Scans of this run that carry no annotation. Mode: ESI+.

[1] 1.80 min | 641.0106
205.014  15;
205.049  26;
229.960  14;
245.941  21;
247.943  14;
267.054  15;
277.098  21;
285.952  17;
316.965  15;
322.220  15;
356.970  15;
371.972  14;
415.835  19;
450.003  20;
483.934  17;
509.334  17;
512.926  15;
515.123  15;
540.598  16;
541.067  17;
552.604  15;
560.037  17;
562.019  19;
564.191  15;
602.027  100;
616.147  17;
637.141  15;
639.461  19

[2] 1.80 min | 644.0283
222.961  28;
247.028  22;
268.138  25;
287.964  21;
296.941  26;
339.230  21;
347.965  22;
354.897  25;
391.972  26;
393.989  35;
405.405  30;
421.009  24;
476.897  41;
492.816  30;
501.591  22;
518.031  25;
520.538  71;
537.983  22;
541.979  21;
542.024  21;
552.047  22;
602.026  43;
603.012  31;
603.924  26;
614.862  22;
641.007  100;
641.497  44;
641.983  22

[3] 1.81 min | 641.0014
75.044  9;
192.037  15;
199.148  10;
202.018  10;
238.096  12;
244.924  12;
249.938  9;
278.109  9;
280.955  12;
311.931  9;
356.999  13;
438.157  9;
438.524  11;
440.992  10;
453.920  13;
480.280  10;
507.046  10;
515.183  9;
518.001  11;
538.355  11;
552.075  11;
601.416  14;
602.019  35;
605.868  11;
607.050  18;
621.022  9;
622.046  18;
641.004  100

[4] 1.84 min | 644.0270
122.990  20;
194.081  19;
212.921  18;
238.969  28;
279.958  22;
321.184  22;
330.915  19;
371.898  25;
374.301  18;
425.379  29;
428.309  23;
457.949  20;
472.206  30;
500.958  37;
554.015  22;
564.052  22;
568.235  22;
569.906  24;
581.973  25;
582.016  45;
602.014  31;
614.140  19;
622.027  26;
640.862  29;
641.001  100;
641.251  45;
641.511  18;
642.001  33

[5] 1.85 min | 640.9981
197.016  31;
215.023  31;
229.924  33;
229.949  29;
317.982  28;
361.410  44;
390.144  44;
400.937  33;
408.417  32;
452.501  31;
455.988  47;
468.032  29;
478.089  31;
497.463  41;
518.006  48;
533.031  40;
538.156  45;
547.050  33;
549.490  39;
562.001  39;
573.945  40;
582.034  45;
601.969  59;
602.033  39;
623.989  40;
627.925  29;
637.535  37;
640.999  100

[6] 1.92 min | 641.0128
255.741  23;
259.002  24;
263.017  27;
270.154  23;
282.033  28;
282.082  32;
285.959  29;
298.097  28;
315.105  26;
336.071  29;
354.994  26;
393.962  32;
452.987  23;
455.986  25;
469.454  29;
493.653  25;
507.080  23;
520.837  23;
521.109  27;
523.973  25;
540.121  25;
549.009  27;
550.917  27;
582.018  28;
592.602  25;
602.025  98;
604.208  24;
641.004  100

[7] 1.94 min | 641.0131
163.009  23;
268.996  30;
320.013  32;
328.009  44;
367.087  27;
386.018  37;
396.834  25;
398.963  25;
405.970  43;
415.168  32;
446.887  38;
465.032  37;
466.706  38;
486.823  37;
486.923  41;
513.983  28;
524.455  26;
532.018  41;
561.111  32;
562.012  28;
575.186  31;
581.262  32;
599.127  28;
602.029  100;
602.838  26;
603.357  27;
614.926  27;
630.087  30

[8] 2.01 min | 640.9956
115.030  29;
149.097  24;
207.965  28;
212.912  22;
245.060  20;
285.355  32;
317.984  24;
327.924  24;
334.950  16;
362.894  22;
365.966  23;
369.022  19;
373.945  17;
428.852  19;
444.547  18;
451.046  21;
451.829  25;
456.929  18;
464.544  18;
475.524  18;
522.282  17;
574.039  25;
589.615  25;
602.018  100;
622.034  31;
637.981  22;
638.299  19;
640.997  96

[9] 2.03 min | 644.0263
118.999  9;
149.912  9;
191.955  8;
214.126  9;
314.955  11;
337.103  11;
415.244  11;
449.052  9;
479.127  9;
502.141  10;
520.005  10;
532.063  10;
554.022  9;
556.628  12;
564.157  11;
581.563  10;
582.009  22;
582.817  9;
602.016  28;
602.794  9;
609.315  9;
610.324  10;
635.983  17;
641.005  100;
641.052  13;
641.136  9;
641.250  12;
641.498  21

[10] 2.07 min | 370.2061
119.060  60;
128.947  60;
173.018  52;
174.034  67;
181.143  54;
193.193  65;
198.085  56;
215.952  63;
222.794  69;
227.980  56;
246.156  63;
247.936  83;
252.941  62;
268.106  52;
284.092  77;
285.992  52;
288.693  52;
288.714  54;
308.100  73;
321.716  65;
329.992  67;
341.272  54;
342.311  71;
349.001  67;
353.176  100;
354.333  56;
360.010  87;
360.037  62

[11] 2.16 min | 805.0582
173.129  11;
184.040  53;
185.042  13;
203.055  17;
213.048  7;
222.012  7;
236.012  8;
333.181  8;
367.962  9;
370.706  8;
415.914  7;
445.026  7;
480.990  7;
485.118  14;
491.131  8;
501.429  8;
532.989  8;
562.057  9;
564.512  8;
593.849  9;
602.034  10;
613.923  7;
621.596  10;
642.098  8;
644.007  100;
645.003  14;
657.101  11;
675.519  8

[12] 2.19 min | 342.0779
107.048  4;
123.045  3;
162.056  17;
181.069  3;
184.038  100;
198.994  3;
199.039  13;
202.054  6;
207.065  3;
208.046  7;
218.014  5;
220.025  4;
231.074  3;
235.052  6;
236.023  11;
242.081  3;
254.032  5;
259.022  3;
260.074  3;
271.071  4;
277.122  4;
282.045  3;
283.099  3;
286.705  4;
295.109  3;
304.110  3;
323.265  3;
324.194  6

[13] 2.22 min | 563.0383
170.083  3;
232.133  3;
271.035  4;
271.056  3;
277.040  3;
290.018  3;
292.978  10;
293.016  100;
294.015  16;
295.011  13;
295.103  3;
311.023  8;
317.981  3;
324.082  3;
341.023  3;
344.995  4;
347.312  3;
386.876  3;
404.026  3;
416.870  3;
457.203  3;
457.813  3;
466.544  4;
477.156  3;
501.034  3;
505.712  3;
508.886  3;
528.295  3

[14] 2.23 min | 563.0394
144.071  2;
226.072  3;
250.164  2;
271.036  4;
272.008  4;
292.123  3;
292.910  3;
292.938  3;
293.015  100;
294.020  19;
295.012  13;
296.105  2;
311.031  6;
312.027  2;
363.011  4;
391.156  2;
486.137  2

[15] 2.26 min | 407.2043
105.044  6;
139.064  8;
159.091  7;
191.125  8;
195.016  6;
197.127  9;
207.087  7;
243.076  6;
254.998  6;
262.988  8;
271.041  6;
290.013  10;
290.083  7;
299.108  10;
310.166  10;
317.100  10;
328.690  8;
346.069  6;
357.230  10;
361.088  7;
366.235  7;
371.220  11;
383.102  9;
389.201  15;
404.229  6;
405.172  13;
405.210  9;
407.209  100

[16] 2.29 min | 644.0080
204.081  4;
213.125  3;
285.991  3;
289.064  3;
293.011  4;
317.996  5;
337.163  4;
340.991  3;
344.953  5;
366.990  4;
405.176  4;
419.043  3;
453.852  3;
460.975  3;
475.691  3;
517.896  4;
534.193  4;
558.914  3;
563.000  3;
577.657  3;
585.446  3;
599.095  4;
601.003  4;
602.033  9;
603.012  5;
641.003  12;
641.508  12;
644.010  100

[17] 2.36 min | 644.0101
136.938  7;
189.061  10;
219.011  5;
252.989  6;
312.176  5;
319.195  6;
359.259  8;
361.958  6;
362.998  6;
372.167  8;
380.046  7;
383.032  6;
389.062  6;
428.012  8;
432.653  8;
464.091  6;
479.028  7;
503.801  8;
548.111  8;
550.663  7;
596.977  11;
598.097  6;
601.421  6;
602.043  8;
609.330  6;
630.086  7;
641.007  28;
644.013  100

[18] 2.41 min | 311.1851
84.080  5;
86.096  5;
128.065  4;
129.107  7;
144.055  4;
153.066  6;
166.009  4;
167.002  4;
175.154  5;
179.084  4;
195.063  4;
205.055  5;
205.077  4;
213.096  3;
219.097  6;
227.051  4;
229.062  4;
250.181  4;
251.123  4;
267.076  5;
285.235  5;
286.110  5;
292.103  5;
292.226  6;
293.174  9;
296.174  3;
309.145  6;
311.185  100

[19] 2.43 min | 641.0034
169.102  62;
228.112  49;
253.002  37;
303.970  37;
344.151  42;
358.964  38;
360.989  38;
387.225  42;
398.085  38;
450.937  57;
486.009  40;
491.061  51;
514.441  43;
518.027  46;
522.539  38;
525.739  38;
526.476  58;
542.083  49;
547.101  78;
565.105  38;
570.045  40;
588.060  38;
594.707  40;
597.137  38;
602.027  100;
603.023  43;
612.213  46;
622.036  54

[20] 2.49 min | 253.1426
86.007  12;
125.055  7;
133.098  5;
165.142  9;
175.149  9;
190.086  10;
197.095  7;
205.038  9;
231.126  8;
235.016  6;
246.928  7;
247.051  7;
249.071  13;
253.143  100

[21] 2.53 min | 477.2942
84.086  9;
130.087  8;
147.043  8;
158.094  7;
174.101  7;
183.107  7;
227.007  6;
247.933  6;
249.161  7;
256.185  8;
257.198  7;
258.943  9;
287.026  8;
288.073  7;
293.189  11;
305.031  6;
325.195  10;
330.218  6;
332.079  8;
332.844  7;
341.084  10;
348.169  11;
352.140  10;
393.132  7;
411.083  8;
460.279  11;
473.976  8;
477.298  100

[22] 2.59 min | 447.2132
89.107  14;
123.043  7;
139.063  40;
140.068  8;
181.053  4;
211.073  8;
214.059  4;
221.125  3;
239.071  9;
269.085  5;
271.096  10;
285.110  4;
297.081  14;
313.106  10;
313.279  5;
314.086  8;
314.213  4;
331.121  5;
332.124  4;
341.103  5;
357.098  12;
358.104  4;
428.176  7;
429.205  4;
430.183  8;
438.678  4;
445.195  38;
447.215  100

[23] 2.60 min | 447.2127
89.106  19;
98.058  7;
123.045  7;
139.063  13;
163.043  12;
165.071  6;
181.051  15;
211.073  6;
221.066  10;
228.056  6;
239.068  12;
253.087  6;
256.050  6;
269.078  9;
271.095  19;
295.102  10;
297.077  35;
313.113  21;
314.079  16;
331.112  11;
339.080  8;
357.098  35;
358.102  20;
428.173  7;
429.172  7;
430.178  8;
445.196  53;
447.213  100

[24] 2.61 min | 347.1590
86.096  12;
95.090  4;
111.115  14;
135.046  5;
138.054  4;
164.074  8;
168.068  6;
180.033  5;
191.152  6;
205.067  12;
214.142  5;
215.145  5;
222.112  7;
224.127  7;
227.084  4;
230.130  5;
256.047  7;
259.110  5;
267.172  5;
269.009  4;
275.185  5;
300.086  6;
303.130  6;
311.098  8;
328.222  6;
331.197  5;
345.140  7;
347.159  100

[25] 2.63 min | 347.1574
107.041  6;
123.044  4;
159.064  6;
163.045  6;
164.122  5;
197.025  4;
199.150  5;
201.126  4;
202.015  6;
202.058  4;
204.072  4;
213.161  5;
221.231  5;
225.116  4;
243.064  5;
265.894  6;
291.068  5;
301.920  5;
303.046  5;
311.088  10;
327.108  6;
328.059  6;
328.159  6;
330.213  9;
339.212  6;
345.116  8;
345.150  12;
347.158  100

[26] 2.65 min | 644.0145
119.046  5;
196.995  4;
232.927  5;
274.936  4;
302.913  4;
319.970  4;
330.045  6;
339.982  4;
340.053  8;
377.087  4;
426.033  5;
498.220  4;
508.522  6;
530.015  5;
543.106  5;
558.603  6;
560.146  5;
562.749  5;
571.153  5;
593.239  4;
601.961  5;
602.021  6;
619.095  4;
622.236  5;
640.997  6;
641.507  7;
642.484  6;
644.012  100

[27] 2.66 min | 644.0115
124.077  3;
129.075  3;
133.061  4;
181.101  3;
186.074  3;
234.939  3;
250.122  5;
291.136  3;
306.088  3;
329.136  3;
333.125  6;
341.182  3;
384.074  3;
388.197  3;
411.994  3;
413.929  4;
422.027  3;
427.256  3;
507.146  4;
525.572  3;
573.607  4;
589.506  3;
601.972  3;
627.264  3;
641.006  17;
642.000  7;
642.277  4;
644.013  100

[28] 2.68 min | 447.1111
124.048  4;
133.100  4;
151.012  5;
168.105  4;
169.020  6;
175.006  4;
187.029  5;
211.029  18;
229.041  46;
231.034  5;
259.062  4;
267.058  4;
290.109  6;
299.123  4;
311.064  10;
312.063  4;
328.101  4;
328.145  4;
329.025  9;
329.069  100;
330.075  28;
331.079  6;
332.066  5;
339.216  4;
347.071  4;
347.117  4;
358.003  4;
408.430  4

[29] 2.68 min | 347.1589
86.095  4;
97.095  5;
149.076  4;
157.135  7;
170.106  4;
179.077  5;
190.963  3;
194.064  4;
199.123  5;
202.048  4;
204.062  4;
207.054  6;
211.035  4;
222.078  10;
225.164  4;
229.049  5;
246.156  4;
251.075  4;
258.246  3;
261.079  6;
268.133  4;
278.088  5;
303.168  4;
305.033  4;
307.091  4;
310.121  5;
314.674  5;
347.158  100

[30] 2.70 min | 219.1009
81.069  6;
83.050  5;
84.961  5;
91.050  4;
106.040  4;
120.077  6;
138.124  6;
147.033  4;
147.118  5;
151.018  6;
165.130  5;
167.090  5;
179.004  5;
183.081  4;
193.022  6;
194.934  4;
195.109  20;
196.982  4;
200.211  4;
201.117  7;
201.962  3;
211.025  9;
215.262  4;
217.030  4;
219.101  100

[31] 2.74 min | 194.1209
93.072  8;
110.062  6;
124.972  5;
124.989  7;
131.064  8;
135.046  24;
136.045  6;
147.035  8;
148.077  11;
149.081  6;
151.042  8;
152.106  8;
153.943  8;
154.970  7;
165.092  5;
166.112  5;
168.994  8;
170.058  9;
170.972  7;
194.117  100

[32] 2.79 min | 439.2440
112.114  7;
119.048  7;
120.081  7;
129.096  5;
129.145  5;
138.065  5;
146.164  5;
147.045  92;
148.051  9;
201.053  8;
204.103  73;
205.105  16;
206.017  5;
218.113  6;
221.030  6;
221.131  17;
232.114  7;
267.109  9;
274.188  16;
275.176  19;
292.201  100;
293.210  15;
356.126  5;
394.474  6;
419.198  5;
423.162  9;
435.139  5;
439.242  52

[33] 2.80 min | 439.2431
119.049  16;
147.044  100;
186.971  14;
191.980  8;
201.054  18;
204.104  52;
205.107  34;
207.026  9;
221.130  9;
228.128  11;
275.174  12;
292.101  12;
292.204  55;
293.204  24;
294.215  10;
310.075  9;
331.059  11;
331.168  14;
348.073  9;
367.167  9;
396.208  11;
397.203  9;
401.090  9;
413.678  11;
437.090  8;
437.176  9;
437.224  27;
439.244  41

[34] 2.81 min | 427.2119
134.985  8;
171.076  8;
172.077  10;
178.016  12;
178.125  9;
193.069  8;
230.107  11;
235.082  8;
244.044  9;
244.084  12;
245.075  9;
259.960  10;
269.072  8;
286.117  20;
303.133  100;
309.038  9;
321.142  14;
325.091  15;
332.414  9;
345.069  9;
360.696  8;
369.059  10;
372.133  8;
383.037  8;
384.872  8;
425.188  9;
425.309  8;
427.208  93

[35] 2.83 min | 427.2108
86.094  9;
207.084  18;
217.134  8;
218.108  7;
219.074  7;
244.088  10;
259.129  8;
261.124  10;
272.060  7;
281.113  7;
282.095  8;
284.105  8;
286.133  12;
289.881  9;
299.105  7;
303.066  11;
303.132  79;
304.135  16;
305.136  8;
308.048  9;
340.964  8;
345.657  8;
348.054  7;
372.239  7;
375.117  9;
388.104  9;
425.212  9;
427.208  100

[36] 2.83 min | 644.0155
135.046  6;
201.129  6;
206.071  6;
250.897  7;
269.117  6;
269.934  6;
327.124  8;
358.021  7;
363.103  8;
373.084  6;
385.741  7;
391.117  7;
402.963  8;
420.957  8;
442.007  6;
443.489  6;
445.698  8;
473.919  6;
492.584  6;
507.554  6;
509.158  6;
546.966  7;
578.628  7;
600.723  6;
602.018  21;
640.996  17;
642.005  7;
644.010  100

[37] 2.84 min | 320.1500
107.049  27;
127.085  8;
138.054  49;
139.110  10;
166.048  8;
183.081  10;
184.060  23;
194.102  8;
197.087  8;
212.090  14;
213.078  12;
214.109  47;
226.075  11;
228.111  16;
229.092  13;
238.075  8;
240.064  9;
251.951  9;
256.103  11;
267.020  8;
274.108  34;
275.117  8;
289.045  8;
298.070  8;
299.077  9;
301.152  10;
302.182  10;
320.151  100

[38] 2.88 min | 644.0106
121.001  8;
146.049  7;
182.066  8;
186.965  7;
196.098  7;
217.014  7;
220.070  9;
335.186  7;
381.126  13;
394.161  7;
429.070  8;
430.671  8;
453.042  8;
488.884  9;
490.516  7;
498.369  9;
557.568  7;
568.572  11;
581.996  11;
590.333  10;
592.105  7;
602.016  13;
622.026  11;
627.187  8;
634.862  8;
641.009  21;
641.524  16;
644.010  100

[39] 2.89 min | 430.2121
187.089  9;
195.117  9;
202.086  11;
215.115  9;
219.112  11;
262.114  8;
269.929  9;
270.078  15;
283.999  12;
287.047  11;
287.115  33;
291.113  10;
305.123  100;
306.122  13;
345.223  8;
350.999  9;
372.135  9;
384.094  9;
384.188  10;
386.893  10;
389.944  11;
397.858  9;
405.009  8;
406.080  9;
406.192  13;
414.169  10;
428.702  9;
430.212  87

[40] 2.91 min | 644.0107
151.102  5;
167.938  6;
196.097  10;
227.121  4;
228.977  4;
234.099  4;
262.911  6;
264.963  5;
306.004  6;
310.171  7;
332.035  6;
419.119  7;
432.152  5;
450.204  5;
469.040  5;
477.257  4;
478.014  5;
481.771  4;
543.799  5;
582.011  4;
595.429  6;
602.970  5;
622.031  9;
638.959  4;
640.994  6;
641.577  11;
642.288  8;
644.011  100

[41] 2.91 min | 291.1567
96.937  9;
126.972  9;
166.086  8;
179.011  7;
182.025  9;
193.093  6;
194.081  6;
202.083  8;
202.105  8;
208.139  7;
209.160  7;
220.973  8;
229.079  10;
233.120  7;
241.175  11;
242.883  9;
245.133  9;
247.055  8;
247.073  7;
249.034  11;
252.133  7;
259.159  11;
264.146  8;
266.914  15;
269.730  12;
280.908  10;
287.037  7;
291.158  100

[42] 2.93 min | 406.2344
98.978  2;
109.087  2;
168.103  5;
169.096  2;
194.107  6;
220.132  2;
224.940  2;
230.091  2;
245.131  3;
263.110  2;
263.139  17;
278.055  2;
281.153  6;
291.229  3;
309.175  2;
315.166  2;
339.139  2;
339.226  2;
341.166  2;
357.226  2;
365.428  2;
369.098  2;
371.143  2;
375.091  2;
379.811  2;
392.471  2;
404.209  2;
406.234  100

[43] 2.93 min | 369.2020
102.054  29;
138.062  30;
176.990  30;
180.070  61;
180.105  35;
199.078  29;
212.106  35;
217.131  46;
224.091  28;
226.955  28;
228.172  28;
241.152  29;
242.966  39;
244.117  39;
245.123  30;
260.761  39;
271.936  29;
281.183  38;
318.953  34;
321.987  30;
331.924  30;
332.956  32;
336.686  39;
337.021  30;
340.387  33;
347.955  30;
349.005  100;
369.202  39

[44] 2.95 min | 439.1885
195.067  10;
197.023  12;
201.063  22;
202.062  14;
205.069  19;
208.109  11;
214.077  12;
226.165  10;
236.097  11;
239.007  12;
249.057  10;
263.068  29;
275.171  12;
291.074  30;
294.059  11;
313.086  10;
323.094  25;
336.112  11;
343.977  10;
349.133  10;
361.066  10;
401.192  10;
405.902  12;
418.859  11;
422.158  21;
437.166  10;
437.213  14;
439.188  100

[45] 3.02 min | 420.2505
108.079  1;
134.099  1;
150.089  1;
160.075  1;
166.083  1;
168.104  4;
169.106  1;
178.104  1;
193.097  2;
194.109  5;
195.114  1;
208.136  1;
231.125  1;
235.148  1;
236.146  1;
259.144  2;
260.147  1;
277.156  7;
278.156  2;
293.192  1;
294.166  1;
295.165  12;
296.169  4;
352.684  1;
373.125  1;
384.166  1;
418.211  1;
420.250  100

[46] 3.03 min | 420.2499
126.091  1;
130.066  1;
150.090  1;
166.089  1;
168.104  7;
176.108  1;
193.045  1;
193.083  1;
194.104  5;
195.112  1;
199.091  1;
217.134  1;
259.143  4;
276.976  1;
277.156  14;
278.093  1;
278.161  1;
285.072  1;
294.158  3;
295.167  15;
296.167  2;
297.143  1;
303.165  1;
337.209  1;
364.655  1;
366.038  1;
402.732  1;
420.250  100

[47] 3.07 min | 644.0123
107.051  5;
143.077  5;
165.130  4;
221.109  5;
227.095  4;
254.922  4;
280.127  4;
330.166  5;
349.068  5;
351.236  5;
362.056  4;
378.885  6;
397.096  4;
398.220  4;
401.203  4;
435.111  4;
437.989  5;
447.735  5;
472.086  5;
504.032  5;
543.012  5;
602.011  7;
603.090  4;
607.142  5;
615.650  5;
641.019  10;
641.503  6;
644.013  100

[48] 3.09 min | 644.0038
157.073  4;
178.088  5;
195.163  3;
213.174  4;
251.094  5;
296.098  4;
325.079  3;
326.122  3;
343.084  4;
365.117  4;
376.999  5;
378.077  4;
387.073  12;
526.082  4;
531.142  4;
540.137  4;
543.841  5;
544.097  4;
558.454  3;
564.651  4;
566.032  4;
571.109  3;
603.030  7;
616.082  4;
622.032  4;
640.984  13;
641.242  4;
644.011  100

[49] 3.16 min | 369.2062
166.087  32;
167.081  11;
180.104  10;
208.098  100;
209.100  31;
213.100  11;
222.109  11;
226.106  87;
227.105  13;
232.926  11;
238.143  16;
243.056  11;
243.938  13;
246.929  12;
247.931  17;
271.926  17;
285.183  10;
309.131  12;
317.957  10;
334.163  16;
335.106  10;
344.196  15;
348.681  15;
349.010  22;
349.209  12;
354.097  13;
360.014  14;
369.201  23

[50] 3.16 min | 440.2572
152.080  8;
168.101  18;
177.014  11;
189.081  7;
189.103  8;
197.101  8;
206.113  11;
230.163  8;
232.048  8;
248.914  8;
274.911  8;
275.102  7;
278.063  8;
283.168  8;
290.054  10;
315.162  11;
329.658  7;
356.428  12;
379.109  10;
401.087  8;
406.110  8;
414.939  8;
421.143  15;
429.211  8;
438.177  10;
438.207  15;
438.242  8;
440.254  100

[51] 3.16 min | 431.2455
99.988  15;
134.101  8;
139.062  100;
180.102  19;
199.106  8;
204.072  8;
205.099  8;
206.114  9;
229.146  10;
231.071  8;
251.054  8;
256.048  8;
260.917  8;
273.191  8;
304.096  13;
304.123  12;
305.183  23;
311.149  7;
312.958  8;
348.190  10;
361.106  7;
361.842  7;
363.676  8;
370.886  7;
387.080  9;
389.193  13;
411.123  8;
429.229  19

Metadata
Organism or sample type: Homo sapiens
Acquired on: impact
Preparation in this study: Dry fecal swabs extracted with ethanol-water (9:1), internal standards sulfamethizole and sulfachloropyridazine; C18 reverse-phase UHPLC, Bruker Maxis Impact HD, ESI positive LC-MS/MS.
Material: feces
Method: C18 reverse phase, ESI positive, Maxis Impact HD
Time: day 6
Clinical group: healthy
Extract: ethanol-water (9:1)
Dataset: Malawi Legume Study
